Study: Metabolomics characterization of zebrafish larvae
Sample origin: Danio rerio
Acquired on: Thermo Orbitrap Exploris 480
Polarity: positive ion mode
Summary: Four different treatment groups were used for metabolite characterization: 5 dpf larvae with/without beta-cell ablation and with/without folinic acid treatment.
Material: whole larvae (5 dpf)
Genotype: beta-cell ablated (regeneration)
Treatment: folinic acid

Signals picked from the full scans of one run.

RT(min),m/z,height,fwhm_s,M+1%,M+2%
6.39,167.011,1.0e5,11,-,-
6.39,260.222,9.9e4,18,-,-
6.40,227.070,1.0e5,7,-,-
6.41,156.152,2.5e5,3,-,-
6.41,162.046,1.3e5,7,-,-
6.41,246.124,8.6e4,3,-,-
6.43,237.123,3.2e5,4,-,-
6.43,504.171,1.5e5,7,-,-
6.43,359.229,1.4e5,8,-,-
6.43,285.156,1.4e5,10,-,-
6.43,328.134,1.4e5,6,-,-
6.43,245.177,1.3e5,10,-,-
6.43,306.152,1.1e5,5,-,-
6.43,844.526,8.4e4,12,61,-
6.43,321.086,7.9e4,5,-,-
6.44,259.086,7.5e5,9,10,6
6.44,829.555,3.2e5,16,-,-
6.44,214.163,3.0e5,5,-,-
6.44,429.271,2.5e5,10,28,-
6.44,274.238,1.5e5,17,-,-
6.44,86.096,1.1e5,9,-,-
6.44,288.142,1.0e5,5,-,-
6.44,304.082,8.5e4,5,-,-
6.45,227.064,2.3e5,5,-,-
6.45,252.109,2.3e5,27,-,-
6.45,302.196,2.2e5,5,-,-
6.45,209.104,1.6e5,12,-,-
6.45,404.145,1.3e5,5,-,-
6.45,186.058,1.3e5,28,-,-
6.45,474.198,1.1e5,5,-,-
6.45,205.082,1.0e5,5,-,-
6.45,206.067,9.3e4,5,-,-
6.45,153.139,9.2e4,3,-,-
6.45,227.088,8.2e4,6,-,-
6.45,264.090,8.1e4,7,-,-
6.46,136.062,3.0e5,30,-,-
6.47,252.073,5.9e5,7,10,-
6.47,159.146,1.4e5,3,-,-
6.47,130.050,9.4e4,8,-,-
6.48,302.150,7.6e5,16,-,-
6.48,307.044,5.3e5,6,7,-
6.48,278.093,4.3e5,7,-,-
6.48,198.105,3.7e5,8,-,-
6.48,300.075,3.0e5,7,-,-
6.48,283.110,2.7e5,7,-,-
6.48,246.145,2.5e5,11,-,-
6.48,312.061,2.4e5,6,-,-
6.48,300.116,2.2e5,6,-,-
6.48,305.092,1.7e5,6,-,-
6.48,268.089,1.5e5,7,-,-
6.48,234.062,1.4e5,6,-,-
6.48,172.060,1.2e5,6,-,-
6.48,273.102,1.0e5,7,-,-
6.48,159.028,8.9e4,10,-,-
6.48,71.031,8.6e4,5,-,-
6.48,295.083,8.0e4,5,-,-
6.49,244.108,8.0e5,4,16,-
6.49,220.087,4.4e5,6,-,-
6.49,187.108,2.1e5,4,-,-
6.49,227.043,1.4e5,8,-,-
6.50,348.104,8.0e5,5,16,-
6.50,367.144,1.7e5,6,-,-
6.50,210.102,1.4e5,4,-,-
6.50,145.047,1.2e5,9,-,-
6.50,234.145,9.3e4,8,-,-
6.50,101.071,8.6e4,10,-,-
6.52,420.138,3.1e5,5,22,-
6.52,442.120,2.8e5,5,-,-
6.52,447.136,1.2e5,5,-,-
6.52,129.066,1.1e5,22,-,-
6.52,294.145,1.0e5,7,-,-
6.52,429.142,8.9e4,3,-,-
6.53,314.161,5.3e5,4,17,-
6.53,425.154,1.7e5,5,-,-
6.53,149.628,1.7e5,4,-,-
6.53,192.159,7.9e4,4,-,-
6.54,244.129,2.2e5,8,-,-
6.54,196.021,9.5e4,7,-,-
6.55,153.054,7.1e5,7,-,-
6.55,186.112,4.9e5,7,10,-
6.55,265.075,3.0e5,8,10,-
6.55,210.110,2.5e5,6,-,-
6.55,273.121,2.4e5,7,-,-
6.55,268.129,1.8e5,9,-,-
6.55,153.041,1.4e5,7,-,-
6.55,637.189,1.3e5,4,-,-
6.55,177.123,1.2e5,4,-,-
6.55,761.455,1.0e5,7,44,-
6.55,379.147,1.0e5,6,-,-
6.55,240.157,8.9e4,6,-,-
6.56,168.052,3.5e5,6,-,-
6.56,197.115,2.5e5,7,-,-
6.56,194.118,2.1e5,35,-,-
6.56,163.109,2.0e5,7,-,-
6.56,341.062,1.1e5,5,-,-
6.56,262.130,9.5e4,14,-,-
6.56,135.030,9.1e4,7,-,-
6.56,210.062,9.1e4,7,-,-
6.57,162.059,7.0e5,7,-,-
6.57,760.223,1.4e5,5,-,-
6.57,300.181,9.1e4,7,-,-
6.57,394.197,8.8e4,5,-,-
6.57,175.036,8.7e4,7,-,-
6.57,261.144,8.2e4,7,-,-
6.57,264.217,8.1e4,18,-,-
6.57,161.055,7.9e4,7,-,-
6.58,387.112,3.7e5,7,22,-
6.58,219.134,2.8e5,8,-,-
6.58,655.182,1.5e5,5,35,-
6.58,279.180,1.1e5,13,-,-
6.58,506.206,9.3e4,6,-,-
6.60,244.154,4.7e5,7,11,-
6.60,357.177,4.0e5,4,20,-
6.60,526.153,1.4e5,5,-,-
6.60,218.081,1.3e5,7,-,-
6.60,283.129,1.2e5,5,-,-
6.60,170.129,9.4e4,20,-,-
6.61,374.254,1.1e5,5,-,-
6.62,356.147,7.9e5,4,17,-
6.62,154.138,3.0e5,9,-,-
6.62,235.108,2.3e5,6,-,-
6.62,289.176,1.5e5,6,-,-
6.62,373.154,1.2e5,6,-,-
6.62,343.086,1.1e5,7,-,-
6.63,345.102,5.4e5,6,-,-
6.63,411.125,4.0e5,5,13,13
6.63,306.049,1.6e5,7,-,-
6.64,120.081,6.4e5,2,-,-
6.64,526.175,3.3e5,5,37,-
6.64,213.187,2.6e5,5,-,-
6.64,308.146,9.6e4,10,-,-
6.64,178.123,8.3e4,21,-,-
6.65,158.084,3.6e5,6,-,-
6.65,144.081,1.6e5,6,-,-
6.65,160.076,1.4e5,6,-,-
6.65,409.187,1.3e5,5,-,-
6.65,219.076,1.3e5,7,-,-
6.65,243.053,1.1e5,8,-,-
6.65,311.118,8.1e4,6,-,-
6.66,296.149,4.9e5,5,15,-
6.66,157.076,3.5e5,5,13,-
6.66,202.034,3.2e5,9,-,-
6.66,314.208,3.0e5,7,18,-
6.66,160.037,2.7e5,6,-,-
6.66,221.092,2.3e5,6,-,-
6.66,206.094,2.2e5,7,-,-
6.66,170.060,2.2e5,7,-,-
6.66,303.154,1.4e5,7,-,-
6.66,175.086,1.3e5,5,-,-
6.66,130.065,1.2e5,9,-,-
6.66,194.067,9.8e4,7,-,-
6.66,200.104,9.5e4,6,-,-
6.67,146.060,4.5e5,6,11,-
6.67,156.040,3.3e5,6,-,-
6.67,346.055,2.7e5,6,-,-
6.67,198.062,2.3e5,9,-,-
6.67,359.124,2.3e5,12,-,-
6.67,218.128,1.9e5,5,-,-
6.67,430.162,1.4e5,10,-,-
6.67,287.088,1.2e5,7,-,-
6.67,346.105,1.0e5,7,-,-
6.67,282.058,1.0e5,8,-,-
6.67,176.011,9.5e4,5,-,-
6.67,227.079,9.3e4,11,-,-
6.67,336.189,8.2e4,7,-,-
6.69,497.163,7.4e5,5,14,-
6.69,220.083,5.5e5,7,10,-
6.69,239.090,3.5e5,8,-,-
6.69,475.180,2.9e5,5,26,-
6.69,166.073,1.7e5,8,-,-
6.69,200.197,1.5e5,20,-,-
6.69,189.068,1.1e5,6,-,-
6.69,261.072,9.9e4,7,-,-
6.69,143.073,8.6e4,6,-,-
6.69,320.084,8.1e4,7,-,-
6.70,307.144,2.5e5,5,-,-
6.70,403.172,1.6e5,5,-,-
6.70,262.119,1.6e5,5,-,-
6.70,274.176,1.2e5,5,-,-
6.70,339.373,1.0e5,18,-,-
6.71,178.134,6.8e5,5,-,-
6.71,176.113,5.5e5,7,-,-
6.71,86.096,2.8e5,3,-,-
6.71,239.113,1.8e5,7,-,-
6.71,716.206,1.3e5,7,-,-
6.71,190.086,1.2e5,7,-,-
6.71,174.112,1.1e5,21,-,-
6.71,248.077,1.1e5,7,-,-
6.72,131.049,2.7e5,5,-,-
6.73,149.060,4.5e5,7,-,-
6.73,167.083,2.2e5,8,-,-
6.73,95.115,2.1e5,20,-,-
6.73,379.149,1.4e5,6,-,-
6.73,441.135,1.3e5,5,-,-
6.73,107.049,9.0e4,7,-,-
6.74,103.054,2.1e5,8,-,-
6.74,224.092,1.6e5,7,-,-
6.74,89.731,1.4e5,4,-,-
6.74,301.096,1.2e5,8,-,-
6.74,181.060,1.1e5,5,-,-
6.74,484.229,8.6e4,5,-,-
6.74,503.161,8.5e4,6,-,-
6.75,519.220,4.7e5,5,25,-
6.75,72.081,2.8e5,26,-,-
6.75,210.050,1.1e5,5,-,-
6.76,204.044,7.8e5,6,6,-
6.76,112.051,6.1e5,7,6,-
6.76,132.107,5.0e5,7,-,-
6.76,119.055,3.2e5,5,-,-
6.76,282.049,3.0e5,5,-,-
6.76,255.111,2.9e5,5,-,-
6.76,499.200,2.8e5,5,-,-
6.76,89.107,2.4e5,22,-,-
6.76,487.179,1.8e5,4,22,-
6.76,541.202,1.2e5,5,47,-
6.76,176.139,1.1e5,5,-,-
6.76,439.169,1.0e5,6,-,-
6.76,426.144,9.8e4,5,-,-
6.76,358.095,8.7e4,4,-,-
6.78,297.102,6.7e5,7,16,-
6.78,278.096,6.2e5,5,-,-
6.78,259.086,3.3e5,7,-,-
6.78,330.202,2.9e5,11,-,-
6.78,294.070,2.2e5,5,-,-
6.78,274.055,1.4e5,4,-,-
6.78,450.245,1.3e5,4,43,-
6.78,94.045,1.3e5,4,-,-
6.78,314.167,1.2e5,3,-,-
6.78,251.137,1.0e5,5,-,-
6.78,214.093,9.4e4,11,-,-
6.78,511.220,9.3e4,4,-,-
6.78,269.124,9.3e4,6,-,-
6.78,277.093,9.0e4,5,-,-
6.79,405.123,1.1e5,7,-,-
6.79,324.110,9.3e4,5,-,-
6.79,318.106,9.1e4,3,-,-
6.79,461.260,8.4e4,7,-,-
6.80,273.048,3.9e5,4,-,-
6.80,126.066,3.2e5,5,-,-
6.80,175.119,2.9e5,12,-,-
6.80,416.261,2.2e5,4,25,-
6.80,77.091,2.0e5,20,-,-
6.80,276.181,2.0e5,7,-,-
6.80,326.192,1.7e5,5,-,-
6.80,296.124,1.6e5,5,-,-
6.80,342.170,1.5e5,4,-,-
6.80,235.050,1.3e5,5,-,-
6.80,278.086,1.2e5,3,-,-
6.80,176.066,9.5e4,5,-,-
6.80,267.095,9.2e4,5,-,-
6.80,528.397,9.0e4,6,-,-
6.80,173.128,9.0e4,7,-,-
6.81,257.075,7.0e5,4,10,-
6.81,255.119,3.5e5,7,-,-
6.81,366.187,2.0e5,5,-,-
6.81,408.180,1.5e5,18,-,-
6.81,320.111,1.3e5,9,-,-
6.81,158.067,1.2e5,24,-,-
6.81,345.187,1.2e5,5,-,-
6.81,232.103,1.0e5,6,-,-
6.81,227.064,8.2e4,3,-,-
6.82,256.104,5.4e5,5,9,-
6.82,272.099,3.3e5,7,13,-
6.82,211.069,2.9e5,5,-,-
6.82,359.229,1.2e5,5,-,-
6.82,246.145,1.0e5,10,-,-
6.83,284.233,4.2e5,12,20,-
6.83,189.087,3.5e5,4,-,-
6.83,453.194,1.0e5,3,-,-
6.84,369.123,3.6e5,5,22,-
6.84,450.106,1.9e5,6,19,-
6.84,290.135,1.8e5,7,-,-
6.84,233.150,1.5e5,12,-,-
6.84,212.197,9.0e4,11,-,-
6.84,850.394,8.4e4,7,-,-
6.85,142.620,1.9e5,7,-,-
6.85,162.076,1.1e5,8,-,-
6.85,279.134,7.9e4,12,-,-
6.87,275.160,7.3e5,5,12,-
6.87,199.001,1.1e5,28,-,-
6.87,242.075,1.1e5,9,-,-
6.87,147.115,8.1e4,4,-,-
6.88,347.117,2.8e5,7,19,-
6.88,292.053,1.4e5,5,-,-
6.88,169.036,1.0e5,5,-,-
6.89,202.180,7.0e5,5,12,-
6.89,149.080,5.4e5,6,-,-
6.89,219.134,2.9e5,9,-,-
6.89,186.112,2.8e5,5,-,-
6.89,140.002,2.6e5,45,-,-
6.89,288.112,2.4e5,5,-,-
6.89,241.082,2.1e5,5,-,-
6.89,172.097,1.7e5,5,-,-
6.89,413.142,1.6e5,5,-,-
6.89,116.071,1.5e5,41,-,-
6.89,228.129,1.1e5,5,-,-
6.89,277.097,9.9e4,5,-,-
6.89,218.102,9.5e4,4,-,-
6.89,404.145,9.2e4,3,-,-
6.90,306.081,6.4e5,5,11,-
6.90,189.123,6.3e5,8,-,-
6.90,389.203,4.8e5,5,20,-
6.90,280.090,2.5e5,5,-,-
6.90,183.061,2.4e5,49,-,-
6.90,132.111,2.3e5,7,-,-
6.90,158.129,1.6e5,15,-,-
6.90,130.086,1.5e5,12,-,-
6.90,133.108,1.3e5,5,-,-
6.90,92.110,1.2e5,7,-,-
6.90,477.237,1.1e5,5,-,-
6.90,153.054,8.7e4,5,-,-
6.90,408.223,8.1e4,12,-,-
6.90,140.037,7.9e4,5,-,-
6.91,203.139,5.6e5,7,13,-
6.91,132.109,4.2e5,5,-,-
6.91,311.098,3.7e5,6,-,-
6.91,322.055,1.9e5,5,-,-
6.91,317.230,1.6e5,13,-,-
6.91,374.229,1.6e5,13,-,-
6.91,175.071,1.5e5,5,-,-
6.91,327.072,1.3e5,5,-,-
6.91,199.144,1.1e5,7,-,-
6.91,307.177,1.1e5,5,-,-
6.91,294.101,9.1e4,5,-,-
6.92,335.132,7.8e5,5,-,-
6.92,164.057,6.2e5,6,-,-
6.92,139.119,6.1e5,14,-,-
6.92,475.277,3.6e5,5,-,-
6.92,224.092,1.7e5,5,-,-
6.92,204.028,1.7e5,4,-,-
6.92,124.024,1.5e5,45,-,-
6.92,120.066,8.3e4,5,-,-
6.92,132.115,8.3e4,3,-,-
6.93,110.071,6.1e5,3,-,-
6.93,224.125,1.9e5,3,-,-
6.93,461.261,1.9e5,5,-,-
6.93,168.102,1.1e5,4,-,-
6.93,330.141,1.0e5,3,-,-
6.93,230.139,9.5e4,4,-,-
6.93,151.075,9.5e4,3,-,-
6.93,158.012,9.4e4,13,-,-
6.93,357.114,8.9e4,3,-,-
6.95,181.028,3.8e5,47,-,-
6.95,142.035,2.9e5,37,-,-
6.95,385.183,2.6e5,4,-,-
6.95,363.153,2.3e5,5,-,-
6.95,167.070,2.0e5,6,-,-
6.95,498.242,1.8e5,3,-,-
6.95,176.074,1.3e5,7,-,-
6.95,353.120,1.2e5,4,-,-
6.96,276.071,5.7e5,7,-,-
6.96,256.141,3.7e5,3,-,-
6.96,82.053,3.2e5,12,-,-
6.96,574.288,2.5e5,8,-,-
6.96,351.152,1.9e5,3,-,-
6.96,385.134,1.5e5,5,-,-
6.96,417.151,1.4e5,5,-,-
6.96,503.192,1.4e5,5,-,-
6.96,439.118,1.4e5,4,-,-
6.96,242.051,1.2e5,9,-,-
6.96,154.097,1.0e5,5,-,-
6.96,360.213,9.6e4,6,-,-
6.96,188.176,9.3e4,3,-,-
6.97,417.136,3.2e5,5,-,-
6.97,244.093,2.1e5,9,-,-
6.97,237.081,2.1e5,7,-,-
6.97,148.043,1.5e5,5,-,-
6.97,334.128,1.4e5,7,-,-
6.97,247.166,1.0e5,5,-,-
6.97,538.251,1.0e5,5,-,-
6.98,278.065,6.5e5,5,-,-
6.98,216.080,2.0e5,5,-,-
6.98,292.044,1.9e5,6,-,-
6.98,260.076,1.6e5,5,-,-
6.98,95.061,1.4e5,6,-,-
6.98,159.113,1.0e5,53,-,-
6.98,296.056,8.8e4,3,-,-
6.99,437.189,5.8e5,5,23,-
6.99,196.083,4.9e5,5,-,-
6.99,280.078,3.9e5,5,-,-
6.99,210.062,3.9e5,7,-,-
6.99,194.067,3.1e5,7,-,-
6.99,501.194,3.0e5,4,-,-
6.99,378.136,1.3e5,5,-,-
6.99,158.117,1.1e5,13,-,-
6.99,575.291,9.5e4,7,-,-
6.99,90.091,8.6e4,16,-,-
6.99,226.151,8.1e4,6,-,-
6.99,371.084,7.9e4,14,-,-
7.00,156.072,6.4e5,6,-,-
7.00,241.106,3.5e5,5,-,-
7.00,242.186,1.1e5,8,-,-
7.00,232.049,1.1e5,5,-,-
7.00,403.139,1.1e5,4,-,-
7.00,479.212,1.0e5,4,-,-
7.00,253.078,9.3e4,7,-,-
7.01,116.107,4.5e5,5,-,-
7.01,222.098,2.2e5,5,-,-
7.01,151.058,1.5e5,7,-,-
7.02,247.058,7.4e5,5,-,-
